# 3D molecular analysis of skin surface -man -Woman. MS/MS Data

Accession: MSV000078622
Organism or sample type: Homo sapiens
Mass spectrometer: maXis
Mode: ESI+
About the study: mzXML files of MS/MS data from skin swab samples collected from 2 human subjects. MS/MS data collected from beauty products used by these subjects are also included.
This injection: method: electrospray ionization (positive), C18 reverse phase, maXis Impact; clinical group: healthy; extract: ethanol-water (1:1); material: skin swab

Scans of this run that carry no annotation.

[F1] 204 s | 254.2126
(104.9492,297) / (112.0276,378) / (123.1152,227) / (145.0628,76) / (151.1072,337) / (174.9879,169) / (179.0255,180) / (193.0869,244) / (195.0985,471) / (196.1045,256) / (208.1275,105) / (235.1804,320) / (252.1537,273) / (252.1657,192) / (254.2141,1000)

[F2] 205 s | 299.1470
(91.9859,422) / (109.0289,422) / (115.0508,489) / (149.0981,467) / (175.1538,578) / (177.0473,522) / (181.0496,500) / (181.0898,467) / (199.1736,444) / (202.9577,267) / (207.1038,567) / (212.0822,389) / (213.8014,56) / (234.9820,178) / (241.1599,500) / (245.0322,456) / (255.1753,511) / (257.2451,489) / (260.0334,611) / (263.1620,778) / (265.1771,333) / (282.1961,422) / (297.1636,400) / (299.1457,1000)

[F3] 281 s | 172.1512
(122.0179,252) / (128.1043,289) / (128.9865,267) / (129.0950,444) / (132.0123,355) / (154.9647,348) / (172.1508,1000)

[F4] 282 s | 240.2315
(95.0865,91) / (96.0261,42) / (99.0806,109) / (112.0291,145) / (135.0780,62) / (152.9672,85) / (153.0878,127) / (159.0167,80) / (159.0669,105) / (164.1263,111) / (175.0248,107) / (181.1594,87) / (183.1362,85) / (193.1201,96) / (220.2422,69) / (220.9783,40) / (221.1883,85) / (223.1847,91) / (231.1086,33) / (240.2303,1000)

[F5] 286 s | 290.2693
(91.8734,67) / (98.0946,60) / (106.0818,57) / (115.0402,72) / (117.1070,67) / (119.0858,68) / (123.0402,68) / (160.1325,495) / (161.0585,72) / (187.0648,61) / (193.0925,61) / (199.0713,76) / (210.2200,65) / (226.2515,76) / (228.1173,68) / (233.7482,77) / (236.2345,137) / (237.2205,67) / (242.2491,117) / (251.1067,64) / (254.1464,73) / (254.2483,255) / (272.2569,160) / (272.2989,63) / (273.2290,65) / (273.2584,183) / (288.2870,1000) / (290.2681,874)

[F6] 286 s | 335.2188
(124.8526,26) / (125.0906,136) / (128.9528,52) / (170.1049,225) / (205.0897,225) / (217.0495,147) / (239.9717,262) / (244.9834,167) / (245.0043,236) / (251.9589,147) / (253.1544,236) / (266.8000,262) / (273.1402,278) / (288.7935,283) / (307.1317,209) / (328.2698,47) / (331.1643,267) / (332.9340,94) / (333.2063,220) / (335.2176,1000)

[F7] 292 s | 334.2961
(81.0533,153) / (109.0643,135) / (154.1189,175) / (167.1101,135) / (212.9731,276) / (219.1039,185) / (221.8046,131) / (226.1888,127) / (244.9906,222) / (245.7869,204) / (251.2330,324) / (257.0067,167) / (263.2300,149) / (269.2012,116) / (277.1411,138) / (280.2674,171) / (297.1627,185) / (298.2763,309) / (299.2660,120) / (300.8793,149) / (312.1395,135) / (316.2829,1000) / (317.1237,189) / (317.1698,156) / (317.2123,135) / (317.2834,236) / (332.2830,124) / (334.2960,615)

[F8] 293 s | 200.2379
(89.0269,228) / (121.0419,177) / (141.1398,140) / (157.9996,233) / (158.9616,167) / (160.0501,246) / (167.1718,307) / (170.0843,163) / (176.2196,223) / (182.9640,167) / (184.1017,195) / (198.1304,163) / (200.2364,1000)

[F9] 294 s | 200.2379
(128.9618,1000) / (156.9930,617) / (157.9969,767) / (180.1109,800) / (183.1039,533) / (183.9585,583) / (192.1065,950) / (200.2362,867)

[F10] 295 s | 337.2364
(93.0215,246) / (110.1080,389) / (119.0859,349) / (131.0016,405) / (152.9894,341) / (153.0190,302) / (157.0853,254) / (164.9254,270) / (177.1640,294) / (202.0715,413) / (206.1999,389) / (219.1009,270) / (221.0376,325) / (244.9919,587) / (281.1877,302) / (282.7281,40) / (294.0116,190) / (316.2773,357) / (317.2832,294) / (335.2189,1000) / (337.2363,357)

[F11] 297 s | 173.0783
(97.0019,169) / (112.0272,211) / (115.0382,188) / (130.0098,225) / (158.0973,174) / (171.0669,75) / (173.0786,1000)

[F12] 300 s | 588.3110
(124.0787,708) / (133.0864,583) / (146.0955,646) / (171.1370,625) / (175.0960,594) / (177.1193,688) / (212.1346,646) / (221.1357,1000) / (286.1887,562) / (309.1686,583) / (327.1676,594) / (327.1928,573) / (379.6655,573) / (395.2238,594) / (415.2583,573) / (418.2430,531) / (441.0314,635) / (459.3987,583) / (473.2275,562) / (525.3345,573) / (551.2993,625) / (556.6400,615) / (569.2866,719) / (573.3780,604) / (581.3037,615) / (582.6096,656) / (585.5964,740) / (586.3719,531)

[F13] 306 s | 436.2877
(134.9973,682) / (135.0828,667) / (150.0646,540) / (186.1180,857) / (243.0585,746) / (249.1368,572) / (277.1247,841) / (288.1583,682) / (290.9317,746) / (299.2696,746) / (321.2768,603) / (340.9415,635) / (344.1717,587) / (353.1007,905) / (376.1336,809) / (376.9832,555) / (378.9564,746) / (387.6839,587) / (389.2568,572) / (393.1220,635) / (393.2016,603) / (401.1967,825) / (417.2792,619) / (433.2178,635) / (433.2494,1000) / (434.2125,762) / (434.2715,555) / (436.2812,603)

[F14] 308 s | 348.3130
(135.1153,146) / (154.0623,130) / (168.1564,156) / (183.1420,120) / (211.1506,136) / (212.0943,130) / (218.1743,130) / (241.1141,143) / (251.2428,114) / (257.1028,234) / (284.7365,166) / (291.1458,130) / (291.2137,201) / (295.2725,156) / (300.1484,123) / (301.1870,117) / (302.0269,175) / (312.2861,136) / (329.2808,114) / (329.9022,117) / (330.2990,260) / (331.2337,127) / (331.2971,123) / (331.3315,162) / (346.2018,156) / (346.2389,130) / (346.2947,127) / (348.3108,1000)

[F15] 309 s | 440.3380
(91.0551,208) / (97.0274,236) / (143.1091,208) / (166.9842,287) / (185.1267,275) / (190.0931,320) / (213.1621,264) / (276.1616,208) / (293.2105,315) / (315.2062,225) / (321.2408,230) / (323.2561,230) / (339.0848,326) / (346.1499,253) / (347.1392,298) / (354.9618,236) / (375.9524,230) / (376.1724,281) / (379.2472,230) / (381.2340,202) / (385.1999,309) / (388.2211,348) / (399.3335,292) / (405.2449,214) / (407.3188,264) / (426.9531,315) / (429.2136,275) / (440.3378,1000)

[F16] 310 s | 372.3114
(93.0715,115) / (95.0867,91) / (101.0575,80) / (105.0351,80) / (107.0907,87) / (129.0524,80) / (151.1099,95) / (208.1738,76) / (226.9529,89) / (229.0563,78) / (241.1851,87) / (243.2075,74) / (253.2148,330) / (254.2180,74) / (254.2467,278) / (254.2864,74) / (255.2505,143) / (262.7043,72) / (267.2427,76) / (312.8257,82) / (313.2151,245) / (324.1906,100) / (331.1430,83) / (353.1942,87) / (353.6731,78) / (354.2085,89) / (357.0984,83) / (372.3085,1000)

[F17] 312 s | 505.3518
(122.1107,320) / (137.0631,336) / (173.1294,360) / (174.9883,360) / (201.1562,360) / (210.1166,424) / (221.7812,432) / (255.2649,376) / (263.2272,344) / (270.2573,328) / (287.2000,360) / (323.1775,328) / (329.2375,376) / (331.7084,544) / (365.1422,472) / (378.2326,392) / (384.1111,336) / (387.1750,336) / (389.9602,392) / (397.2565,328) / (429.2426,328) / (447.0202,432) / (465.0942,336) / (466.2279,416) / (485.3000,328) / (486.1687,336) / (503.3143,1000) / (505.3532,352)

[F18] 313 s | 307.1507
(81.0839,449) / (108.9814,438) / (130.8333,146) / (141.9260,405) / (148.9649,517) / (175.0305,472) / (189.1067,438) / (195.0947,427) / (202.0803,652) / (227.0550,371) / (227.8984,202) / (228.0967,517) / (229.0655,326) / (235.8070,281) / (245.1513,494) / (248.9643,461) / (268.1383,371) / (269.1429,573) / (270.3294,202) / (276.1122,483) / (281.1114,202) / (289.1527,596) / (289.1815,517) / (291.1629,135) / (291.1921,1000) / (305.1631,888) / (305.2068,461) / (307.1471,933)

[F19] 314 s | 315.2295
(97.0627,170) / (108.0775,183) / (138.0879,145) / (146.1098,149) / (149.0602,234) / (184.0912,166) / (195.0002,179) / (203.1738,192) / (214.9850,145) / (219.1190,149) / (223.0990,157) / (225.1518,187) / (225.9348,153) / (238.9775,174) / (240.1171,226) / (253.0818,196) / (254.0450,153) / (254.2517,157) / (255.1314,204) / (258.8609,204) / (263.2337,438) / (276.0923,277) / (276.6912,204) / (279.2280,162) / (307.1359,187) / (313.2132,192) / (313.7030,217) / (315.2252,1000)

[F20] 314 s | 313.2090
(97.0980,567) / (105.0781,552) / (123.0802,642) / (131.0041,492) / (135.0043,642) / (147.1125,552) / (149.0062,806) / (171.0983,552) / (183.0343,687) / (183.1393,403) / (189.8765,880) / (190.9585,567) / (221.0291,672) / (221.1859,657) / (231.0184,284) / (257.0103,507) / (257.1890,1000) / (261.2164,448) / (265.0158,522) / (275.1474,522) / (277.2104,761) / (293.2653,582) / (294.2203,269) / (295.2243,567) / (311.2019,821) / (311.2538,567) / (311.2897,522) / (313.2136,716)

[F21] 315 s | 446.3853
(116.0929,380) / (125.0953,388) / (134.9997,314) / (141.1281,322) / (164.0324,388) / (227.0609,347) / (246.1181,380) / (249.1406,256) / (254.2484,248) / (291.1594,322) / (292.1960,289) / (307.0172,256) / (324.1441,198) / (324.2624,339) / (325.2558,289) / (338.1950,331) / (372.3456,198) / (379.2279,413) / (391.2070,289) / (396.2813,281) / (413.2201,405) / (443.3503,231) / (443.3881,430) / (444.2056,322) / (444.2950,388) / (444.3636,942) / (444.4153,339) / (446.3803,1000)

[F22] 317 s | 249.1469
(121.8798,339) / (146.9941,284) / (147.0496,349) / (177.0634,431) / (197.0675,495) / (205.1400,449) / (205.2097,110) / (205.8687,119) / (207.1385,440) / (214.1460,1000) / (228.0965,468) / (231.1936,449) / (232.8366,321) / (247.0804,477) / (247.2431,422)

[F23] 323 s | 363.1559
(113.0913,351) / (187.0923,386) / (204.1307,386) / (221.8196,333) / (235.1137,360) / (249.1526,324) / (260.0853,438) / (264.1643,386) / (267.1647,333) / (283.8640,491) / (284.7096,368) / (300.0759,377) / (302.1444,298) / (302.9890,465) / (304.1228,324) / (305.2553,342) / (315.2027,324) / (318.1776,290) / (319.1971,351) / (324.1369,351) / (329.2013,316) / (343.3191,342) / (344.3199,438) / (346.3573,430) / (361.1926,474) / (361.2348,570) / (361.3115,298) / (363.1583,1000)

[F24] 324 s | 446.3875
(97.1039,251) / (100.0538,190) / (120.1024,202) / (121.0990,167) / (137.0561,186) / (166.0854,205) / (167.0640,179) / (183.1742,182) / (205.1955,198) / (210.1136,175) / (237.1810,179) / (265.2570,205) / (290.1076,175) / (307.2543,198) / (309.2830,654) / (313.3153,179) / (314.3130,179) / (325.2754,240) / (336.1595,255) / (350.1379,217) / (356.1814,194) / (391.7385,179) / (403.1804,209) / (411.2846,198) / (443.7191,171) / (443.7526,202) / (444.3622,521) / (446.3816,1000)

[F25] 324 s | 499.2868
(111.0751,103) / (124.0824,113) / (221.1444,121) / (229.0835,95) / (231.1393,98) / (250.1084,95) / (295.0810,111) / (295.1938,133) / (332.1774,103) / (333.1996,108) / (351.2634,95) / (353.2205,98) / (366.2915,101) / (389.2845,101) / (396.3446,108) / (414.1996,118) / (415.1560,138) / (424.2639,138) / (427.7347,116) / (429.3373,118) / (435.3331,151) / (437.2452,123) / (447.2810,95) / (448.9450,136) / (481.2970,173) / (496.9696,108) / (497.3202,103) / (499.2852,1000)

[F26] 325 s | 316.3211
(89.9703,88) / (117.0577,111) / (127.1065,109) / (135.0020,114) / (145.0799,70) / (166.9765,86) / (185.1159,104) / (187.1195,109) / (199.0701,86) / (208.7600,70) / (217.1994,86) / (218.9068,88) / (249.8252,81) / (268.1284,104) / (268.2522,93) / (269.2668,169) / (270.2834,74) / (276.2873,88) / (277.0321,67) / (277.1116,100) / (279.2259,88) / (283.2742,144) / (299.2009,77) / (300.2892,109) / (306.7034,81) / (314.3242,186) / (314.3799,125) / (316.3195,1000)

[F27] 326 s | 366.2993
(96.9196,144) / (98.9857,90) / (100.9855,126) / (107.0866,150) / (121.1033,135) / (139.0037,108) / (181.0178,120) / (184.0695,126) / (200.1132,132) / (207.0927,141) / (212.0971,126) / (243.0306,120) / (244.9891,117) / (249.2374,156) / (250.1241,159) / (251.1386,78) / (267.3305,138) / (275.2000,126) / (278.2092,123) / (295.2313,75) / (304.6714,114) / (311.1806,108) / (347.3171,87) / (351.2036,105) / (353.1830,96) / (357.8095,60) / (363.1863,72) / (366.2976,1000)

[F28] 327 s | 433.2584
(135.0777,450) / (136.0862,374) / (142.0777,428) / (174.9882,319) / (190.0766,517) / (191.1069,517) / (223.0602,406) / (237.1460,1000) / (238.1505,626) / (239.0942,330) / (305.2100,341) / (315.1531,352) / (316.8371,549) / (336.1120,517) / (347.1836,539) / (350.1750,330) / (354.2235,494) / (368.3778,385) / (371.9961,505) / (374.0178,352) / (375.1194,494) / (387.1670,549) / (387.2453,527) / (397.2126,374) / (417.2224,406) / (418.1660,561) / (431.1944,417) / (431.3766,527)

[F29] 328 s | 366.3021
(112.9896,830) / (114.1242,792) / (151.1097,1000) / (163.0777,736) / (187.1138,736) / (199.1456,943) / (209.1480,868) / (228.1473,679) / (250.1175,641) / (250.1458,736) / (251.1761,792) / (275.2063,453) / (276.2108,660) / (282.1428,755) / (288.1242,962) / (289.7954,113) / (305.8636,339) / (307.0167,849) / (309.8687,811) / (318.2267,830) / (333.1991,189) / (338.6923,755) / (349.4153,717) / (351.2143,736) / (352.7638,113) / (355.7960,94) / (364.1991,434)

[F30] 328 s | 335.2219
(147.9849,889) / (208.1419,778) / (241.0041,815) / (248.0979,870) / (248.9983,870) / (249.9727,426) / (259.1678,574) / (269.9854,1000) / (275.2063,537) / (293.1658,685) / (306.2291,241) / (317.2158,833) / (319.1682,796) / (319.1966,741) / (333.2042,907)

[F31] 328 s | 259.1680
(106.0480,52) / (166.9763,406) / (169.0528,469) / (169.1330,52) / (187.1111,406) / (221.2239,375) / (230.0933,375) / (234.1622,292) / (241.1384,427) / (245.1227,396) / (257.1039,323) / (259.1655,1000)

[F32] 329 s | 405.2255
(138.1320,167) / (140.9767,167) / (169.0839,151) / (193.0262,125) / (209.1222,144) / (227.0576,174) / (227.1325,170) / (243.1545,178) / (245.0729,205) / (249.1366,170) / (300.9552,114) / (343.2048,117) / (345.2023,136) / (347.0683,121) / (349.1216,136) / (359.2108,186) / (359.7051,178) / (367.1447,140) / (369.2296,99) / (373.1904,159) / (376.3302,114) / (383.1555,170) / (389.3350,216) / (389.8182,220) / (398.7209,231) / (403.1999,148) / (403.2520,133) / (405.2289,1000)

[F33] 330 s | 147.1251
(105.0320,867) / (105.9528,253) / (111.1043,613) / (120.1091,840) / (121.9698,760) / (128.9483,493) / (128.9845,520) / (129.1201,586) / (131.9554,493) / (132.0673,1000) / (138.1192,720) / (147.1273,773)

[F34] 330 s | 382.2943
(105.0391,68) / (152.0310,54) / (193.1259,73) / (197.0647,49) / (211.1475,48) / (229.1466,53) / (239.0849,80) / (248.1608,49) / (262.2509,137) / (263.1915,53) / (264.2604,58) / (269.0773,71) / (287.1997,73) / (291.1863,52) / (296.2065,78) / (308.0465,49) / (322.2834,51) / (335.1749,62) / (346.2978,54) / (357.1772,68) / (362.2841,59) / (363.0837,67) / (365.2172,54) / (366.2189,66) / (373.7060,71) / (380.2437,48) / (380.3023,77) / (382.2932,1000)

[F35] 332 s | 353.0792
(197.1401,479) / (218.1711,160) / (290.1006,489) / (311.1300,819) / (312.1308,489) / (312.1747,277) / (313.1243,468) / (315.1848,298) / (319.9582,383) / (329.1468,362) / (329.1865,372) / (331.0740,213) / (333.2647,223) / (335.1529,479) / (337.0026,372) / (351.1819,340) / (351.2122,426) / (351.2838,1000)

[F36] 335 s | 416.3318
(97.0647,449) / (119.0844,404) / (120.0894,376) / (130.0106,495) / (131.0793,440) / (135.0784,422) / (161.0714,449) / (187.1414,367) / (202.9611,321) / (210.8528,385) / (229.1258,514) / (255.2368,459) / (273.1835,431) / (279.0365,385) / (279.1163,367) / (282.2804,514) / (312.2947,514) / (343.2349,349) / (354.1676,404) / (359.1209,330) / (360.3061,468) / (389.1983,367) / (397.2566,321) / (398.2012,495) / (401.3486,440) / (414.2589,495) / (414.3546,642) / (416.3340,1000)

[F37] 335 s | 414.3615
(109.0666,1000) / (120.0915,639) / (153.0857,688) / (157.1031,721) / (158.9719,803) / (191.1455,852) / (241.1976,770) / (261.1488,590) / (282.2737,869) / (289.1290,803) / (312.2992,623) / (313.1957,557) / (313.2344,639) / (327.2869,754) / (330.1626,623) / (336.1852,721) / (348.1746,606) / (359.1323,574) / (377.2773,770) / (390.1962,623) / (395.2323,606) / (396.1467,819) / (397.1651,606) / (399.1588,590) / (407.1503,541) / (411.3372,754) / (412.2404,1000) / (412.4116,606)

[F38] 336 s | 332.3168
(149.0596,225) / (163.0119,268) / (170.1624,172) / (187.1523,225) / (205.1044,163) / (235.1169,330) / (255.1314,182) / (255.2268,167) / (284.2868,129) / (289.1493,254) / (290.1382,215) / (296.2975,182) / (296.6934,120) / (297.2970,167) / (297.7914,96) / (298.0593,24) / (298.1555,215) / (314.3018,378) / (315.3088,158) / (330.3016,564) / (332.3160,1000)

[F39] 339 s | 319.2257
(95.0866,278) / (101.0595,278) / (103.0558,302) / (121.0704,247) / (126.8597,204) / (129.0681,253) / (138.8347,241) / (139.1467,284) / (157.0954,284) / (183.1714,302) / (211.0606,241) / (227.0156,395) / (227.0470,284) / (246.1646,327) / (258.2826,346) / (261.1870,191) / (282.0694,173) / (282.0928,99) / (286.2156,296) / (299.1640,247) / (303.1442,241) / (303.2024,278) / (309.1660,364) / (316.3340,228) / (317.1962,611) / (317.3246,766) / (317.6698,290) / (319.2233,1000)

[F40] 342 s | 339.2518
(104.0644,146) / (105.0697,338) / (143.1138,212) / (186.0267,187) / (190.1644,157) / (202.1905,273) / (220.1717,162) / (222.1131,202) / (233.7881,252) / (241.2716,222) / (246.9022,242) / (246.9929,177) / (251.2048,197) / (255.2329,177) / (263.2432,177) / (272.8873,192) / (279.1792,247) / (279.2025,167) / (281.1512,182) / (290.9861,227) / (292.1346,207) / (299.1736,197) / (303.1448,227) / (321.2054,187) / (337.1057,404) / (337.1599,202) / (337.2317,263) / (339.2516,1000)

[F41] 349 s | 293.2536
(98.0592,61) / (121.1054,86) / (135.0643,66) / (135.8193,39) / (139.8213,93) / (140.1062,84) / (142.1251,218) / (160.1028,102) / (160.1326,1000) / (160.1910,20) / (161.0580,100) / (161.1424,136) / (211.0636,86) / (218.1770,59) / (219.1688,41) / (220.1805,147) / (233.2072,75) / (233.9432,75) / (246.1834,79) / (260.2071,113) / (273.1141,136) / (275.1570,95) / (277.2174,98) / (291.1920,102) / (291.2848,109)

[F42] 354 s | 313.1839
(91.0513,233) / (105.0677,349) / (109.0062,233) / (121.1011,294) / (123.0072,219) / (125.1041,308) / (149.0570,322) / (155.1013,281) / (161.0940,308) / (177.1588,308) / (186.0267,315) / (194.1810,267) / (208.1794,343) / (228.0664,247) / (249.2341,253) / (255.1693,363) / (255.2233,226) / (259.2193,226) / (273.7789,322) / (275.2098,226) / (276.2243,199) / (292.1992,233) / (293.2040,260) / (296.2511,253) / (296.2948,233) / (297.1354,329) / (311.1840,240) / (313.1797,1000)

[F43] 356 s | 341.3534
(76.9169,37) / (94.9334,31) / (115.0489,50) / (127.0706,32) / (161.1269,22) / (169.9988,65) / (188.1445,44) / (199.0757,49) / (209.0908,55) / (219.1424,40) / (225.2113,34) / (229.0051,38) / (232.0509,48) / (266.0630,58) / (287.1357,54) / (292.7745,36) / (293.0197,29) / (296.2956,153) / (297.2866,34) / (298.3031,39) / (304.3033,34) / (313.1990,37) / (313.7028,32) / (322.2121,56) / (336.8275,39) / (338.8466,18) / (339.2386,51) / (341.3524,1000)

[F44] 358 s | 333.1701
(112.1093,230) / (137.1306,99) / (145.1038,282) / (156.0868,197) / (167.0716,216) / (198.9858,160) / (249.1461,193) / (251.8960,178) / (253.2161,1000) / (254.2127,357) / (268.2977,122) / (275.1075,164) / (279.0794,253) / (289.1625,141) / (313.1759,136) / (328.6632,207) / (331.1860,160) / (331.3348,122)

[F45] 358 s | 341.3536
(96.0477,29) / (161.1293,34) / (163.1489,28) / (186.1624,37) / (192.9599,29) / (235.9900,31) / (239.1525,33) / (240.2308,32) / (256.2957,26) / (269.2013,30) / (281.0509,37) / (281.1810,30) / (289.9988,42) / (294.1754,29) / (296.2951,180) / (297.2963,85) / (298.1584,35) / (298.2959,30) / (302.1718,31) / (307.2296,26) / (312.7551,34) / (325.2805,41) / (325.3128,33) / (332.2264,35) / (339.1577,32) / (339.2127,32) / (339.2677,27) / (341.3522,1000)

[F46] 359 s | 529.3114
(124.0796,607) / (133.0815,573) / (177.1076,1000) / (183.1767,573) / (213.1038,596) / (219.1245,562) / (227.2028,1000) / (243.1486,629) / (250.7979,742) / (304.1642,562) / (307.1005,629) / (308.1756,562) / (309.1896,686) / (311.6756,596) / (349.1344,686) / (352.2035,629) / (377.2380,551) / (387.2097,596) / (461.2838,708) / (461.8589,607) / (489.0992,686) / (495.3511,775) / (501.3263,562) / (513.3752,888) / (518.3879,652) / (526.2973,551) / (527.3400,921) / (529.3075,573)

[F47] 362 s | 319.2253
(106.0860,331) / (123.0116,35) / (160.1305,49) / (183.0260,331) / (186.8826,338) / (197.1037,345) / (240.1630,423) / (256.2385,296) / (269.0711,317) / (270.3224,500) / (281.2011,134) / (299.2798,56) / (301.2089,542) / (317.1638,331) / (317.2018,253) / (317.2902,239) / (319.2239,1000)

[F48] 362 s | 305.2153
(112.9622,732) / (136.0351,518) / (205.1041,303) / (216.0189,643) / (219.1275,678) / (222.1782,874) / (230.1116,535) / (237.1165,874) / (243.1670,892) / (246.9052,803) / (262.9138,518) / (283.2606,321) / (287.2010,839) / (303.1078,1000) / (303.6785,411) / (305.2149,821)

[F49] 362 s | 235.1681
(121.1011,250) / (177.0105,250) / (180.1031,250) / (185.2187,216) / (192.9876,216) / (227.1746,273) / (233.1190,227) / (235.1684,1000)

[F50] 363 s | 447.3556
(84.0676,124) / (115.0786,138) / (118.0890,104) / (133.0917,127) / (134.9980,166) / (146.0690,124) / (211.0837,101) / (215.1422,124) / (217.0877,130) / (221.1411,127) / (227.1235,118) / (227.1985,124) / (240.9901,104) / (256.2670,144) / (315.2022,107) / (357.1486,186) / (362.2459,118) / (383.1633,110) / (389.3524,211) / (390.3409,99) / (404.6677,132) / (429.2378,99) / (443.7771,130) / (444.7419,115) / (445.2568,158) / (445.3146,774) / (445.3759,115) / (447.3536,1000)

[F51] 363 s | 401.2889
(145.0509,273) / (151.0706,273) / (164.0729,202) / (186.1243,268) / (196.0963,328) / (238.8632,279) / (270.2471,251) / (274.0620,208) / (282.2498,208) / (283.2584,475) / (284.2673,437) / (296.2919,1000) / (297.2933,383) / (304.1953,290) / (336.2904,208) / (338.2640,213) / (340.3011,219) / (355.1488,208) / (358.1482,492) / (358.2195,257) / (359.1316,240) / (371.6848,219) / (383.2879,284) / (399.1920,224) / (399.2397,229) / (399.2881,251) / (399.3565,383) / (401.2898,541)
